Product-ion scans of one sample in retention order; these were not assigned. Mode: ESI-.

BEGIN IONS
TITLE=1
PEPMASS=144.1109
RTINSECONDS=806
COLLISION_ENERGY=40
83.0501 96
99.9259 492
101.0605 121
144.1112 999
END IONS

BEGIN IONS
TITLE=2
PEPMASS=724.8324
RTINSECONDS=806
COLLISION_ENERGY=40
78.9588 97
156.9460 658
174.9567 999
231.1604 34
235.1154 32
336.8685 77
350.9194 74
372.8985 304
496.9231 36
548.8683 39
END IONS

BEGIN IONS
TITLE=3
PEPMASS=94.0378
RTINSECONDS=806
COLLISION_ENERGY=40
66.0349 104
75.9903 21
76.9700 443
78.9590 286
94.0379 999
END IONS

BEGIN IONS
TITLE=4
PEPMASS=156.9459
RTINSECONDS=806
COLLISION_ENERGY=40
78.9590 999
156.9461 841
END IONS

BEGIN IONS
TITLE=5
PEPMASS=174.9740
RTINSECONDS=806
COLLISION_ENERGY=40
78.9590 426
156.9461 999
END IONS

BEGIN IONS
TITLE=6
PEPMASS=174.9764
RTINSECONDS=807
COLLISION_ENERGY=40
78.9590 410
156.9461 999
END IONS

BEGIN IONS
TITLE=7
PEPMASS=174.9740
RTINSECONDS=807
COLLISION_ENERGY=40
78.9590 423
156.9461 999
END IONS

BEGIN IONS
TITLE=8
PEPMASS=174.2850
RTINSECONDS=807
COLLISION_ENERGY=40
78.9590 359
156.9459 999
END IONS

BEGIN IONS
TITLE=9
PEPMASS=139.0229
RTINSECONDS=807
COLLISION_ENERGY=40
62.9641 147
78.9591 110
86.8727 27
109.0249 322
110.9406 35
111.0095 26
139.0233 999
END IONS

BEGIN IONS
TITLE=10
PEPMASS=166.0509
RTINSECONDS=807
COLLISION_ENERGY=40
68.9957 172
78.9589 31
79.9573 520
80.9650 31
136.0530 47
150.0094 57
156.9460 31
166.0539 999
END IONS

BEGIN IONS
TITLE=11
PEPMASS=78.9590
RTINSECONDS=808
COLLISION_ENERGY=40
78.9590 999
END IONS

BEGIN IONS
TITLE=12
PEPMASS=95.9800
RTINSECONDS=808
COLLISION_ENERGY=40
77.9696 999
78.9590 671
95.9801 389
END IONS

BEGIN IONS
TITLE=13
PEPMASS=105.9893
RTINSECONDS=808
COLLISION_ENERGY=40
59.9963 999
78.9589 576
86.9535 45
105.9891 117
END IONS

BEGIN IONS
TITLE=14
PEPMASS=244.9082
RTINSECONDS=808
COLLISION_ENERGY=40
102.3482 29
222.5372 28
234.6726 31
244.9082 999
END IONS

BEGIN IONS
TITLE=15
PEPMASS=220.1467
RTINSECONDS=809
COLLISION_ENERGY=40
55.0364 10
63.0420 10
148.0526 62
205.1235 257
205.1447 18
220.1472 999
END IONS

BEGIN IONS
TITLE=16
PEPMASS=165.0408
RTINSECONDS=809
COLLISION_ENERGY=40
74.9907 105
79.9573 85
91.0217 40
93.0009 30
121.0294 395
149.0094 999
165.0405 226
END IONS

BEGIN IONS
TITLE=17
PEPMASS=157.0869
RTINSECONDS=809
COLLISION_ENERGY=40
78.9590 999
END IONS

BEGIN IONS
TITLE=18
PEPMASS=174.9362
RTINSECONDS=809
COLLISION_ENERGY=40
78.9590 404
156.9460 999
END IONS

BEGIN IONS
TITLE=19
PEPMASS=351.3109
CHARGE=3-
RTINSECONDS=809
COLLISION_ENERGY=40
78.9590 75
156.9461 564
174.9567 999
END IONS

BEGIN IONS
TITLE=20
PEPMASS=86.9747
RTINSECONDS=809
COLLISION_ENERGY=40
78.9590 999
END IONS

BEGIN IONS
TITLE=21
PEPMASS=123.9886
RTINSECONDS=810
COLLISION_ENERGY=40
61.9884 288
66.0349 381
78.9590 916
80.9647 323
80.9746 400
83.0227 265
94.0298 836
96.0454 999
109.0170 721
END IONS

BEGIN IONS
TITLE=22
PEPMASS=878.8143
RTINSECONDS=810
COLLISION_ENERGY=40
78.9587 82
156.9460 527
174.9566 999
304.2690 46
350.9206 388
526.8800 32
END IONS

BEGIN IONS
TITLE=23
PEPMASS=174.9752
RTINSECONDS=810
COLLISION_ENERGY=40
78.9590 433
156.9460 999
END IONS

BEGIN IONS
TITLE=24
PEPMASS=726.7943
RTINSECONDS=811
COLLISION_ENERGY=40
78.9591 82
156.9457 110
276.8891 94
278.8686 221
338.8576 69
356.8563 359
374.8671 999
550.8318 229
END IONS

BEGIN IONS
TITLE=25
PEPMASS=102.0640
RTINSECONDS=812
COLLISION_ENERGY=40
66.0734 73
73.0294 417
102.0639 999
END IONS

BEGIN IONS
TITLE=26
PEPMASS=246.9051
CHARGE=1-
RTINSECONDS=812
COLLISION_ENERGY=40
59.0036 22
78.9589 57
246.9056 999
END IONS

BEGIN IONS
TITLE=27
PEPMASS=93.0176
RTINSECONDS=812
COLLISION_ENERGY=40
65.0396 275
73.0115 276
74.9907 999
76.9876 504
END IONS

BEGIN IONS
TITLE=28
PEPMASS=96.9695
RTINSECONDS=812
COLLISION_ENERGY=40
78.9590 999
96.9696 164
END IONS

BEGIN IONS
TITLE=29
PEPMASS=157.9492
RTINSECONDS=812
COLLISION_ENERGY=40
78.9590 999
79.9633 74
80.9632 74
157.9496 821
END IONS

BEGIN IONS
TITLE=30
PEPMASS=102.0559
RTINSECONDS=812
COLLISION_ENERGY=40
73.0294 527
91.0932 113
102.0560 999
END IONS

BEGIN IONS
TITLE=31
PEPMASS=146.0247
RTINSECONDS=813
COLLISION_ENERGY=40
68.9565 27
102.0559 90
128.0356 45
146.0247 999
END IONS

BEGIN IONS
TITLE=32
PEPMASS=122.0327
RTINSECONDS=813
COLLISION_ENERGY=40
66.0346 238
78.9589 131
94.0295 999
94.0376 406
122.0331 741
END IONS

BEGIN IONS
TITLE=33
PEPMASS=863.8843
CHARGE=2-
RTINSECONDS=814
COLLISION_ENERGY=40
156.9462 416
174.9567 999
350.9203 321
526.8846 184
702.8506 99
END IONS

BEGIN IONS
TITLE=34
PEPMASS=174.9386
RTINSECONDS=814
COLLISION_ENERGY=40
78.9590 400
156.9460 999
END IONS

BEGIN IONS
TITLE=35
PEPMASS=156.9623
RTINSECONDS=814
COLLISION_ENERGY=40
78.9590 999
END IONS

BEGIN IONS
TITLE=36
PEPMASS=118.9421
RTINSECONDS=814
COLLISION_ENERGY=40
78.9590 999
101.9240 99
END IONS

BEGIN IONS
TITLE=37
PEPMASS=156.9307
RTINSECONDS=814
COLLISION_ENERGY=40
78.9590 999
END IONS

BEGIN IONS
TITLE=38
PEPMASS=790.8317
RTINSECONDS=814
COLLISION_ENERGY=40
78.9591 178
156.9461 606
174.9566 999
350.9219 343
395.9253 83
510.3819 81
END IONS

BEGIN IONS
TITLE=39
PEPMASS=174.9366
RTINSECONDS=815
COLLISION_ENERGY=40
78.9590 399
156.9461 999
END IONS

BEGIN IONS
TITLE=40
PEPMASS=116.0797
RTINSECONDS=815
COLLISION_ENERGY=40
73.0294 57
99.9258 999
116.0799 203
END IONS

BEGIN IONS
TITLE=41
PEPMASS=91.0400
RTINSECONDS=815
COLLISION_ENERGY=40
59.9671 58
74.9907 999
END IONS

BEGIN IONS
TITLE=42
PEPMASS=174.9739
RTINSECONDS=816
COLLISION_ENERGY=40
78.9590 427
156.9461 999
END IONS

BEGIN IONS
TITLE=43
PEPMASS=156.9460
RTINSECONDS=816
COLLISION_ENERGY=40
78.9590 999
156.9460 861
END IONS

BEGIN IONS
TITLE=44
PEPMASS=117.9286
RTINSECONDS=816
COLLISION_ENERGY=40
74.0328 10
78.9590 45
100.9258 219
117.9286 999
END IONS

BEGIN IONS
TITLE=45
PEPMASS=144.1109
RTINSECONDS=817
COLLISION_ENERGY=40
83.0500 91
99.9258 432
100.9254 68
144.1109 999
END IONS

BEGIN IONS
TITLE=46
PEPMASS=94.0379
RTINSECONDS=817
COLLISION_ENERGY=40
66.0346 99
74.0110 25
75.9901 37
76.9700 321
78.9589 165
94.0378 999
END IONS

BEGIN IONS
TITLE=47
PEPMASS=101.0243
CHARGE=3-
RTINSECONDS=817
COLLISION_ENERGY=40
57.0344 999
96.8233 630
101.0245 681
232.6739 973
291.6864 562
END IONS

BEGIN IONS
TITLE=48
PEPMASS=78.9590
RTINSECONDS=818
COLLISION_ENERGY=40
78.9590 999
END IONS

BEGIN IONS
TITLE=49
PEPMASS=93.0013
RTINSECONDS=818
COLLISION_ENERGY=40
65.0396 222
73.0115 423
74.9907 999
76.9875 701
93.0014 392
END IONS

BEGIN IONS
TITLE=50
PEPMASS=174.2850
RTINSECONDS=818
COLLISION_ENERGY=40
78.9589 417
156.9458 999
END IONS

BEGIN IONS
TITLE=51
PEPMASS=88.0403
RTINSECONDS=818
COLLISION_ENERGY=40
73.9967 77
78.9590 999
80.9632 774
88.0404 654
END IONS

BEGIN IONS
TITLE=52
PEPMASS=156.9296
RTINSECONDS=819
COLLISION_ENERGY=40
78.9590 999
END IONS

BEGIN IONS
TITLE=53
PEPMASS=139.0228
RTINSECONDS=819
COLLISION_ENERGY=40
62.9640 122
77.8704 33
78.9590 142
109.0250 422
124.9757 34
134.8865 38
139.0233 999
END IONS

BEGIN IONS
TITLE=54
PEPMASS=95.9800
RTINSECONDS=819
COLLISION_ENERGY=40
77.9696 999
78.9590 735
95.9801 458
END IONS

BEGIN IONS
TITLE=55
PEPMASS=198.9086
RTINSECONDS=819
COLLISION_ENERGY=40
78.9590 999
80.9632 34
128.9965 59
137.0974 41
145.1694 35
158.9252 278
END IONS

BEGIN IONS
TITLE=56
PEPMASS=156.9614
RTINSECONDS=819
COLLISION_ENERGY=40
78.9590 999
END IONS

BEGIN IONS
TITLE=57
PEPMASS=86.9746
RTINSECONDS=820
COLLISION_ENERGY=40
78.9590 999
END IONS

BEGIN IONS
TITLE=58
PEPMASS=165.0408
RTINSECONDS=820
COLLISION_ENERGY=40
74.9909 87
79.9574 61
91.0221 52
93.0015 31
121.0295 345
149.0096 999
165.0410 221
END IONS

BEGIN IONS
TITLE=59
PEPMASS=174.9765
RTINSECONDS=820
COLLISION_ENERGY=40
78.9590 397
156.9461 999
END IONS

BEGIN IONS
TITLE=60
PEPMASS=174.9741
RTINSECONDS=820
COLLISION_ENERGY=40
78.9590 428
156.9461 999
END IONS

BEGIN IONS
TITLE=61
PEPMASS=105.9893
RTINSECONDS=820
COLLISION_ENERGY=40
59.9963 999
78.9591 564
94.0604 50
105.9898 102
END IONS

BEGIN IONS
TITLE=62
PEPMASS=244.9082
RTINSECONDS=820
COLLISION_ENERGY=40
57.9274 26
67.1007 22
78.9589 37
174.9713 32
244.9082 999
END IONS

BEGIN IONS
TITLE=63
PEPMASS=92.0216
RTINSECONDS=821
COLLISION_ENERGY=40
59.9672 38
60.9668 66
74.9908 232
75.9902 999
75.9943 138
92.0218 162
END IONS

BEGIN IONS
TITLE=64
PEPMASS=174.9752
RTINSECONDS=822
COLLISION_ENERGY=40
78.9590 447
156.9460 999
END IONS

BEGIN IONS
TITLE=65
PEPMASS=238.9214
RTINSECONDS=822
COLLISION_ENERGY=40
78.9588 70
158.9253 999
220.8814 50
END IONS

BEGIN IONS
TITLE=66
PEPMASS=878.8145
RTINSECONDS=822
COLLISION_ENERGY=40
78.9591 61
156.9459 536
174.9567 999
350.9205 371
526.8812 31
END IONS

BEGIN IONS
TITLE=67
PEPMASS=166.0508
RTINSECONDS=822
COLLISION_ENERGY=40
68.9957 215
78.9588 21
79.9573 502
80.9651 33
122.0331 16
136.0530 48
150.0093 64
156.9458 22
166.0538 999
END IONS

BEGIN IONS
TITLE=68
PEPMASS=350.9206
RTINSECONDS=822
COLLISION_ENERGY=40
78.9589 174
156.9461 699
174.9567 999
END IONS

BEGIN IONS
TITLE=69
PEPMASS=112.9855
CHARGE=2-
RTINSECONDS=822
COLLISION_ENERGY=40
68.9957 999
85.0293 53
112.9856 67
END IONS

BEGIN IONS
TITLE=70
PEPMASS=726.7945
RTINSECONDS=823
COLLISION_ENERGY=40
78.9589 97
156.9461 124
276.8901 101
278.8684 244
304.2807 34
338.8574 68
356.8564 414
374.8674 999
550.8316 239
END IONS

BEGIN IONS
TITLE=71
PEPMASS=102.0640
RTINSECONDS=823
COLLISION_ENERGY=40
73.0295 499
81.0081 113
102.0640 999
END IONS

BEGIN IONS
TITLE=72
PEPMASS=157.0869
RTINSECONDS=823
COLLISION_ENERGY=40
78.9590 999
END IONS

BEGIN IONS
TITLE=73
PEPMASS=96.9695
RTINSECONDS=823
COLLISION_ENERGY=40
78.9590 999
96.9696 187
END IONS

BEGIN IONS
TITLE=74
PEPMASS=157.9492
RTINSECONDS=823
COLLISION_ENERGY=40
78.9590 999
79.9633 41
80.9632 30
157.9497 443
END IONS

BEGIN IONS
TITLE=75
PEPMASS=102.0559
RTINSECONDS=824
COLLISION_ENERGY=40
73.0295 697
102.0558 999
END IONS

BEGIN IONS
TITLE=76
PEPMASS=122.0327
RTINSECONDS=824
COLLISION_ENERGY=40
66.0348 227
78.9589 124
94.0297 999
94.0377 386
122.0322 626
END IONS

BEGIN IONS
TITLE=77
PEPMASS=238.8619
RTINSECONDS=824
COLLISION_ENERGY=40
78.9589 76
158.9254 999
220.8811 54
END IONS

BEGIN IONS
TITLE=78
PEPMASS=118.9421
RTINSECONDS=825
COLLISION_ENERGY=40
78.9590 999
END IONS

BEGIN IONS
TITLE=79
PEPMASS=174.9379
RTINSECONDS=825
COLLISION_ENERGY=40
78.9590 429
156.9461 999
END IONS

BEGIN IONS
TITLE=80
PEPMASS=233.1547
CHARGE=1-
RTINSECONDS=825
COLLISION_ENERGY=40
78.9588 76
233.1546 999
END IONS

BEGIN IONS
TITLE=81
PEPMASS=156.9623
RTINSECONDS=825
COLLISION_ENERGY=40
78.9590 999
END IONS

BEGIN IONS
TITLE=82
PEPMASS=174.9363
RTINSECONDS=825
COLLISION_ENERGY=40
78.9590 433
156.9461 999
END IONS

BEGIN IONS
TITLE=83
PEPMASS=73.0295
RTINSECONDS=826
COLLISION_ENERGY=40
72.9930 19
73.0295 999
END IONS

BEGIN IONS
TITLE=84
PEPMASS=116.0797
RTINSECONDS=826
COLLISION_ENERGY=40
73.0295 48
99.9257 999
116.0798 162
END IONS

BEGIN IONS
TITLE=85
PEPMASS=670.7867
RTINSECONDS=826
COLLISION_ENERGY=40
158.9252 91
238.8920 833
304.2894 47
318.8585 999
421.6809 45
537.0096 37
END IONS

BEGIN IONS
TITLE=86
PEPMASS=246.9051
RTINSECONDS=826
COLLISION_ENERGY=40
76.0695 25
78.9588 53
230.7526 28
234.1967 32
246.9057 999
END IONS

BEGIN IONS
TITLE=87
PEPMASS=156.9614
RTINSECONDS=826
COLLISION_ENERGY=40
78.9590 999
END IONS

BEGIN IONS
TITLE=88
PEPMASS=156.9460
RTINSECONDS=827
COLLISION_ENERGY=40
78.9590 999
156.9460 882
END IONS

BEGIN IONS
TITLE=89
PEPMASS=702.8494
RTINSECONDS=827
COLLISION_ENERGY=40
78.9589 84
156.9460 667
174.9566 999
231.0751 42
350.9207 520
END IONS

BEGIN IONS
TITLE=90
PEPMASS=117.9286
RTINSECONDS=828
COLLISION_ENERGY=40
78.9591 152
100.9258 237
117.9286 999
END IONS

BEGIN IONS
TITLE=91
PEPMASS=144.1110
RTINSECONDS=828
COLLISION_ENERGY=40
83.0502 112
99.9257 518
101.0607 130
144.1111 999
END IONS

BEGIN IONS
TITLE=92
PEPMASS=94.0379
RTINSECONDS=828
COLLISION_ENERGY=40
66.0349 91
69.9884 14
75.9902 29
76.9700 280
78.9591 129
94.0378 999
END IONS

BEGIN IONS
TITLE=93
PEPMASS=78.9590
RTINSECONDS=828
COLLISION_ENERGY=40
78.9590 999
END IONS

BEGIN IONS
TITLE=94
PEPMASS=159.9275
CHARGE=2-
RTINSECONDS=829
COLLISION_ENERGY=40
78.9591 999
80.9633 304
89.7018 69
111.4663 65
132.3441 66
151.3876 66
157.5983 69
238.8923 184
240.8965 398
250.6539 69
END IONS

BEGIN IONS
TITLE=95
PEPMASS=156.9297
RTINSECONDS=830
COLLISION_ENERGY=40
78.9590 999
END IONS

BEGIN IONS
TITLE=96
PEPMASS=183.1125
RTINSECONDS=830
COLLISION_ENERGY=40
90.9234 48
123.0086 71
138.0934 999
139.1134 36
153.0065 70
165.0900 48
183.1116 62
END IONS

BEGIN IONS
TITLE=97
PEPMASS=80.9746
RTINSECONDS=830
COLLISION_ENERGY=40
62.9638 66
78.9590 971
80.9746 999
END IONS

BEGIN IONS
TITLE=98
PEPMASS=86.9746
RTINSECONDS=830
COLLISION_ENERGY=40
78.9590 999
END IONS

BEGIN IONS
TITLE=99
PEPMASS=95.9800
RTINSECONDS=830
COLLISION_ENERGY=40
77.9696 999
78.9590 696
95.9801 391
END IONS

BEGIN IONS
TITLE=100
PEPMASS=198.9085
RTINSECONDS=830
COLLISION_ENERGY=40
78.9589 999
128.9966 113
158.9246 196
END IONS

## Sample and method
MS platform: Thermo Q Exactive HF-X Orbitrap
Method: data-dependent MS/MS, negative mode
Run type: pooled QC
This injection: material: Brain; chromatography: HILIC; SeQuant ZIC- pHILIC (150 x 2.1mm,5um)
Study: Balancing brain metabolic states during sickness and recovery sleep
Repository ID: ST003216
